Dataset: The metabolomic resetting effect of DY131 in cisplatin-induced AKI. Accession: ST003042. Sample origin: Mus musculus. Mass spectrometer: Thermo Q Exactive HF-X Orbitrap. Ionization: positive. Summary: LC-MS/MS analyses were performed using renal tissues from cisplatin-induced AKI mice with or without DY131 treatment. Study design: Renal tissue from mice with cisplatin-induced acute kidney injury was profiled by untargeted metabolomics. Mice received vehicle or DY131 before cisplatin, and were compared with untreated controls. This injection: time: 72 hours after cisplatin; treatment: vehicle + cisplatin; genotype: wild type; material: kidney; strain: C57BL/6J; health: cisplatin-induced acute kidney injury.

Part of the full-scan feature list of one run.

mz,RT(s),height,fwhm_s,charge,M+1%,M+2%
133.1,22,1.1e6,3,-,-,-
223.1,25,6.9e5,5,1,7,4
369.3,26,5.2e5,4,-,-,-
134.1,29,3.0e7,4,1,9,-
175.1,29,1.4e6,4,1,10,-
132.0,29,8.1e5,4,-,-,-
106.1,29,4.9e5,4,-,-,-
248.1,29,4.4e5,4,-,-,-
147.0,30,4.8e5,10,-,-,-
663.4,31,2.8e6,3,1,46,10
536.2,31,1.2e6,3,1,48,-
610.2,31,6.9e5,3,1,56,-
680.5,31,5.3e5,3,-,-,-
812.7,31,4.6e5,3,1,65,-
682.5,31,1.6e6,4,-,-,-
730.5,31,1.2e6,4,1,56,28
337.3,31,1.2e6,4,-,-,-
385.3,31,1.1e6,4,-,-,-
684.6,31,9.0e5,4,1,42,-
658.5,31,8.2e5,4,1,44,-
706.5,31,7.2e5,4,1,52,-
371.1,31,5.7e5,4,-,-,-
355.1,31,4.6e5,4,-,-,-
429.4,32,1.1e6,4,-,-,-
430.4,32,1.0e6,4,1,30,-
446.4,32,9.7e5,4,1,33,-
313.3,32,7.2e5,4,1,17,-
718.6,32,4.9e5,3,-,-,-
408.3,33,4.2e5,4,-,-,-
520.5,34,8.5e6,3,1,36,-
536.5,34,6.9e6,3,1,41,-
519.5,34,4.8e6,3,-,-,-
538.5,34,4.8e6,3,1,38,-
628.6,34,4.0e6,4,1,41,-
646.6,34,3.3e6,4,1,47,-
282.3,34,3.0e6,3,-,-,-
376.3,34,2.9e6,3,-,-,-
262.2,34,1.8e6,3,1,21,-
602.6,34,1.6e6,4,1,41,-
485.3,34,1.6e6,3,-,-,-
630.6,34,1.5e6,4,1,45,-
648.6,34,1.3e6,4,1,49,14
393.3,34,1.2e6,3,-,-,-
620.6,34,1.2e6,5,1,40,-
264.3,34,9.0e5,3,1,22,-
546.5,34,8.6e5,3,-,-,-
644.6,34,5.2e5,4,-,-,-
626.6,34,4.5e5,4,1,53,-
280.3,35,1.8e6,5,1,20,-
144.1,35,1.6e6,5,1,6,-
256.3,35,7.9e5,3,-,-,-
294.2,36,8.0e5,5,-,-,-
297.3,36,5.6e5,3,-,-,-
163.9,36,4.1e5,3,-,-,-
385.3,37,2.6e7,4,1,28,6
337.3,37,1.8e7,3,1,23,-
339.3,37,1.0e7,3,1,22,-
146.1,37,8.6e6,3,1,7,-
361.3,37,4.4e6,4,-,-,-
884.5,37,3.4e6,3,-,-,-
228.2,37,1.5e6,3,-,-,-
120.1,37,1.4e6,4,-,-,-
86.1,37,9.3e5,3,-,-,-
860.6,37,6.2e5,3,-,-,-
245.2,37,6.1e5,3,-,-,-
118.1,37,5.0e5,4,-,-,-
91.1,37,4.8e5,5,-,-,-
288.3,38,7.7e6,4,1,16,-
577.5,38,5.5e6,3,1,37,-
316.3,38,3.3e6,3,-,-,-
854.6,38,2.4e6,4,1,62,25
132.1,38,1.6e6,4,-,-,-
344.3,38,9.8e5,3,-,-,-
603.5,38,9.3e5,4,-,-,-
575.5,38,7.8e5,4,-,-,-
435.4,38,6.9e5,3,-,-,-
155.1,38,6.7e5,4,-,-,-
208.2,38,6.4e5,4,-,-,-
792.6,39,6.0e7,4,1,50,18
810.6,39,1.8e7,5,1,48,16
818.6,39,1.8e7,4,1,47,18
834.6,39,9.5e6,4,1,54,-
832.6,39,7.0e6,4,1,55,-
816.6,39,6.2e6,4,1,55,-
830.6,39,5.2e6,4,1,55,-
766.6,39,4.5e6,5,1,52,-
790.6,39,4.2e6,4,1,50,-
774.5,39,1.5e6,5,1,51,-
184.1,39,1.0e6,6,-,-,-
102.1,39,7.0e5,4,-,-,-
772.5,39,4.6e5,4,-,-,-
806.6,39,5.3e7,5,1,53,-
782.6,39,3.8e7,5,1,45,-
768.6,39,6.7e6,5,1,43,19
804.5,39,1.8e6,4,-,-,-
750.5,39,1.5e6,7,1,42,-
724.5,39,1.5e6,8,1,43,-
748.5,39,1.4e6,4,1,53,-
784.6,40,1.6e7,7,1,42,-
786.6,40,9.4e6,8,1,44,20
744.6,40,1.2e6,8,1,48,-
764.5,40,1.0e6,9,-,-,-
746.6,40,6.8e5,8,-,-,-
778.6,40,5.8e5,6,-,-,-
385.3,46,1.3e6,5,1,32,6
337.3,48,3.0e6,4,1,23,-
122.1,48,2.2e6,11,-,-,-
339.3,48,1.5e6,5,1,18,-
104.1,48,1.6e6,5,-,-,-
199.1,48,7.4e5,4,1,9,-
173.1,50,6.1e5,5,-,-,-
134.1,51,1.5e6,5,-,-,-
90.1,52,1.8e6,4,1,2,-
175.1,52,1.3e6,5,1,10,-
145.0,55,1.1e6,19,-,-,-
147.0,55,5.2e5,5,-,-,-
125.1,56,3.1e6,13,-,-,-
108.1,57,1.3e7,12,1,5,-
316.3,57,8.9e5,5,1,20,-
87.1,57,6.4e5,21,-,-,-
215.1,57,4.9e5,5,-,-,-
81.0,57,4.1e5,12,-,-,-
288.3,59,3.2e6,4,1,27,-
134.1,60,5.4e6,5,1,6,-
123.1,61,3.9e8,5,1,6,-
758.6,61,2.0e7,17,1,47,-
164.1,61,3.1e6,5,1,10,-
119.1,61,1.7e6,5,-,-,-
854.6,61,1.1e6,8,1,40,26
274.3,61,9.4e5,3,-,-,-
80.0,61,8.5e5,5,-,-,-
96.0,61,5.4e5,5,-,-,-
760.6,62,8.7e6,17,1,38,11
816.6,62,2.2e6,14,1,61,-
732.6,62,1.6e6,17,1,45,-
120.1,62,1.3e6,5,-,-,-
246.2,62,9.5e5,11,-,-,-
127.1,62,7.1e5,5,-,-,-
780.5,62,6.9e5,9,1,58,-
818.6,63,7.0e6,9,1,49,25
734.6,63,3.5e6,14,1,44,-
577.5,63,1.1e6,6,1,45,-
97.0,63,5.7e5,20,-,-,-
834.6,64,4.5e6,14,1,51,27
130.1,64,1.3e6,4,-,-,-
776.6,64,5.4e5,20,-,-,-
792.6,65,2.2e7,43,1,51,17
810.6,65,6.8e6,62,1,51,16
808.6,65,6.8e6,63,1,43,-
832.6,65,3.2e6,14,1,51,-
830.6,65,2.0e6,17,1,59,-
790.6,65,1.7e6,17,-,-,-
774.5,65,1.1e6,34,1,46,-
749.5,65,4.5e5,59,-,-,-
86.1,69,7.7e5,5,-,-,-
806.6,70,1.8e7,65,1,51,-
83.1,70,4.2e5,21,-,-,-
111.1,75,1.5e7,42,-,-,-
97.0,76,5.7e5,21,-,-,-
110.1,78,1.1e6,37,-,-,-
112.1,78,7.7e5,41,-,-,-
147.1,82,1.1e6,7,-,-,-
282.3,85,4.9e6,4,1,20,-
300.3,85,3.3e6,4,1,22,-
780.5,85,9.2e5,24,1,45,-
153.1,85,1.6e7,7,1,12,1
177.1,85,2.4e6,7,1,10,-
136.1,85,1.7e6,17,-,-,-
104.1,86,4.7e5,5,-,-,-
280.3,87,2.6e6,4,1,20,-
298.3,87,2.2e6,4,-,-,-
764.5,87,8.4e5,22,-,-,-
752.6,88,5.6e5,58,-,-,-
795.6,90,9.1e5,13,-,-,-
748.5,90,8.3e5,63,-,-,-
161.1,90,7.0e5,8,-,-,-
751.5,90,5.0e5,64,-,-,-
250.1,92,2.4e6,8,1,9,-
812.6,92,9.6e5,59,-,-,-
298.1,94,3.8e6,11,1,11,-
87.1,95,6.8e5,5,-,-,-
151.1,97,1.7e6,8,1,6,-
128.1,98,8.7e6,5,1,5,-
762.6,101,5.6e5,5,-,-,-
86.1,107,4.9e5,13,-,-,-
101.1,108,5.1e5,57,-,-,-
84.1,109,5.2e5,75,-,-,-
781.6,110,4.5e5,7,-,-,-
145.0,113,8.9e5,19,-,-,-
246.2,113,7.7e5,21,-,-,-
764.5,119,9.3e5,43,-,-,-
780.5,119,8.3e5,36,-,-,-
113.1,121,5.3e5,10,-,-,-
795.6,123,4.7e5,6,-,-,-
765.5,123,4.6e5,26,-,-,-
785.6,124,3.5e6,69,-,-,-
770.6,125,4.2e5,25,-,-,-
244.3,129,5.2e5,5,-,-,-
741.5,133,7.8e5,44,-,-,-
139.0,135,9.9e5,9,-,-,-
744.6,137,1.1e6,53,1,49,-
746.6,137,6.7e5,41,1,48,-
758.6,138,2.5e7,35,1,46,-
760.6,138,1.2e7,36,1,41,11
740.5,138,1.7e6,47,-,-,-
788.6,138,1.6e6,49,1,36,-
756.6,138,1.4e6,50,1,51,-
733.6,138,1.0e6,31,-,-,-
730.5,140,5.3e5,29,1,42,-
732.6,143,2.2e6,33,-,-,-
742.5,143,7.0e5,42,1,43,-
734.6,148,7.4e6,26,1,45,12
716.5,148,4.8e5,25,1,45,-
235.1,149,8.5e5,9,1,11,7
150.1,150,4.2e5,5,-,-,-
87.1,151,6.8e5,31,-,-,-
706.5,152,5.7e5,22,-,-,-
108.1,152,2.5e6,57,1,6,-
204.1,153,8.2e5,12,1,9,-
97.0,153,4.9e5,25,-,-,-
222.1,153,4.3e5,21,1,10,-
151.1,156,1.1e6,6,1,8,-
114.1,156,1.1e6,7,1,5,-
154.1,157,1.6e6,7,1,9,-
181.0,158,9.6e5,21,-,-,-
170.1,158,4.6e5,9,-,-,-
878.6,159,9.3e5,5,1,60,-
816.6,160,7.6e6,5,1,52,-
854.6,161,3.7e6,5,1,47,23
814.6,161,1.8e6,5,-,-,-
385.3,161,4.2e5,11,-,-,-
774.5,161,5.2e6,5,1,54,-
318.3,161,5.0e5,4,-,-,-
858.6,161,4.4e5,5,1,63,-
818.6,162,2.0e7,6,1,51,22
750.5,162,4.3e6,7,1,52,-
790.6,162,4.2e6,11,1,53,-
752.6,162,2.7e6,8,1,42,-
772.5,162,1.4e6,5,1,54,-
748.5,163,4.3e6,6,1,42,-
834.6,164,1.5e7,5,1,46,24
832.6,164,9.5e6,6,1,58,-
830.6,164,6.5e6,6,1,62,-
139.0,164,6.0e5,5,-,-,-
792.6,165,8.8e7,5,1,50,17
810.6,165,3.4e7,5,1,48,15
724.5,165,7.0e6,7,1,50,-
806.6,166,9.1e7,5,1,52,-
804.5,166,2.6e6,4,-,-,-
778.6,167,1.4e6,8,1,44,-
782.6,168,8.1e7,5,1,47,-
813.6,168,1.7e6,4,-,-,-
726.5,168,1.5e6,8,1,50,29
837.6,168,1.4e6,10,-,-,-
768.6,169,1.7e7,6,1,49,16
766.5,169,1.1e7,4,1,47,-
780.5,169,5.3e6,7,1,50,-
627.5,169,9.4e5,6,1,41,-
625.5,169,8.2e5,4,-,-,-
784.6,170,5.2e7,4,1,47,-
786.6,170,4.6e7,5,1,44,21
764.5,170,5.2e6,4,1,54,-
754.5,170,9.4e5,6,-,-,-
700.5,170,5.0e5,4,-,-,-
740.5,170,9.4e6,5,1,47,-
772.6,170,8.0e5,4,-,-,-
599.5,170,7.6e5,4,1,43,-
760.6,171,6.6e7,6,1,41,11
756.6,171,8.3e6,4,1,44,-
744.6,171,6.4e6,6,1,42,-
746.6,171,3.8e6,5,1,48,-
184.1,171,1.8e6,13,-,-,-
758.6,172,1.5e8,4,1,45,-
732.6,173,1.6e7,4,1,46,-
742.5,173,4.8e6,4,1,40,-
702.5,173,7.3e5,8,-,-,-
734.6,174,5.1e7,5,1,44,10
730.5,174,3.4e6,6,-,-,-
720.6,174,1.2e6,6,1,51,-
716.5,175,4.4e6,4,1,40,-
718.5,175,1.7e6,5,1,33,-
575.5,175,5.3e5,4,1,48,-
101.1,175,5.1e5,13,-,-,-
706.5,176,4.4e6,5,1,42,12
704.5,176,6.6e5,5,1,61,-
774.6,176,5.3e5,4,-,-,-
257.1,177,6.3e5,5,-,-,-
181.0,179,2.5e6,12,1,6,-
222.1,179,1.0e6,12,1,13,-
87.1,179,5.6e5,5,-,-,-
165.1,179,5.5e5,8,-,-,-
286.1,179,4.4e5,5,-,-,-
154.1,180,8.8e5,5,-,-,-
112.1,180,7.3e5,5,-,-,-
866.6,182,1.5e6,4,1,51,-
336.1,182,5.4e5,4,-,-,-
110.0,183,8.0e5,4,-,-,-
178.1,184,3.5e6,7,-,-,-
137.0,185,4.4e8,7,1,5,-
114.1,185,3.6e8,7,1,4,-
250.1,185,1.9e7,5,1,10,-
227.1,185,1.7e7,5,1,9,-
159.0,185,2.7e6,6,1,15,-
110.0,185,8.6e5,4,-,-,-
175.0,185,8.6e5,4,-,-,-
119.0,185,7.1e5,8,-,-,-
155.1,185,5.3e5,7,-,-,-
273.1,186,4.6e6,6,1,15,-
136.6,186,8.1e5,6,-,-,-
113.7,186,6.7e5,5,-,-,-
268.1,187,1.3e8,7,1,10,1
404.1,187,1.6e6,6,-,-,-
136.1,187,4.2e7,9,-,-,-
717.1,187,8.8e5,7,-,-,-
713.1,188,1.7e6,8,-,-,-
711.1,188,1.4e6,8,-,-,-
126.0,188,9.0e5,4,-,-,-
709.1,188,8.0e5,7,-,-,-
715.1,189,1.3e6,9,-,-,-
130.2,190,9.2e5,4,-,-,-
179.1,190,4.4e5,13,-,-,-
338.0,192,4.2e5,6,-,-,-
240.1,193,5.9e5,4,-,-,-
198.0,194,6.8e5,13,-,-,-
331.2,195,3.4e6,5,1,17,4
482.4,197,7.2e5,4,1,27,-
480.4,197,4.4e5,5,1,33,-
472.3,198,6.8e5,4,1,33,-
248.1,198,4.5e5,4,-,-,-
701.6,199,5.4e6,7,1,41,-
181.0,199,4.0e6,22,-,-,-
128.1,199,3.9e6,10,1,7,-
226.1,199,3.5e6,5,1,10,-
454.4,199,3.0e6,5,1,29,28
112.1,199,2.4e6,5,-,-,-
448.3,200,4.4e6,4,1,28,-
222.1,200,1.7e6,11,-,-,-
452.4,200,1.1e6,4,1,32,-
428.4,201,1.2e7,4,1,25,-
165.1,201,9.6e5,22,-,-,-
426.4,202,9.6e6,5,1,26,-
400.3,202,5.2e6,5,-,-,-
317.2,202,7.4e5,5,1,19,-
175.1,202,4.5e5,4,-,-,-
813.7,203,6.3e6,5,1,50,14
414.4,203,4.4e5,5,-,-,-
811.7,204,6.9e6,5,1,53,-
424.3,204,4.5e6,4,1,24,-
809.7,204,9.1e5,4,1,51,-
145.0,204,6.3e5,31,-,-,-
198.1,204,4.7e5,5,-,-,-
400.3,205,2.6e7,4,1,25,4
159.1,205,8.5e6,5,1,3,1
257.0,205,4.9e6,5,-,-,-
785.6,205,3.1e6,5,1,46,-
116.0,205,8.3e5,5,-,-,-
336.1,205,8.1e5,5,-,-,-
249.1,205,7.4e5,4,-,-,-
783.6,205,4.7e5,4,-,-,-
162.1,205,4.5e5,5,1,19,-
166.1,206,1.5e7,5,1,6,-
164.1,206,2.6e6,5,-,-,-
398.3,206,2.3e6,5,1,24,-
757.6,206,8.6e5,4,-,-,-
122.1,206,8.4e5,16,-,-,-
759.6,206,7.8e5,5,-,-,-
198.5,206,7.2e5,5,-,-,-
422.3,206,4.4e5,4,-,-,-
190.0,207,5.8e6,4,1,10,-
731.6,207,1.7e6,4,1,40,9
729.6,207,1.2e6,5,1,48,-
396.3,207,7.6e5,5,-,-,-
450.3,207,5.2e5,5,-,-,-
196.1,207,4.8e5,5,-,-,-
245.2,208,4.8e5,5,-,-,-
703.6,209,6.8e7,5,1,44,9
372.3,209,5.4e6,4,1,19,-
184.1,209,4.5e6,5,1,7,-
370.3,209,1.4e6,5,-,-,-
725.6,209,7.3e5,5,1,47,20
701.6,210,2.2e7,5,1,42,-
689.6,210,1.0e6,6,1,53,-
142.0,211,2.2e6,4,-,-,-
675.5,211,6.9e5,4,-,-,-
860.6,211,4.9e5,5,-,-,-
368.3,211,4.7e5,5,-,-,-
124.0,211,4.6e5,4,-,-,-
544.3,212,3.9e6,4,-,-,-
286.0,212,4.5e5,5,-,-,-
568.3,213,7.5e6,5,1,34,8
206.0,213,3.4e6,5,1,12,-
506.4,213,1.1e6,4,1,25,-
544.3,214,9.7e6,3,1,33,8
344.3,214,8.6e5,5,1,24,-
128.1,215,4.4e6,7,1,8,-
520.3,216,1.3e7,3,1,45,-
522.4,216,1.2e7,5,-,-,-
627.5,216,7.8e6,5,1,42,10
904.6,216,2.6e6,5,1,52,16
480.3,216,2.5e6,5,1,23,-
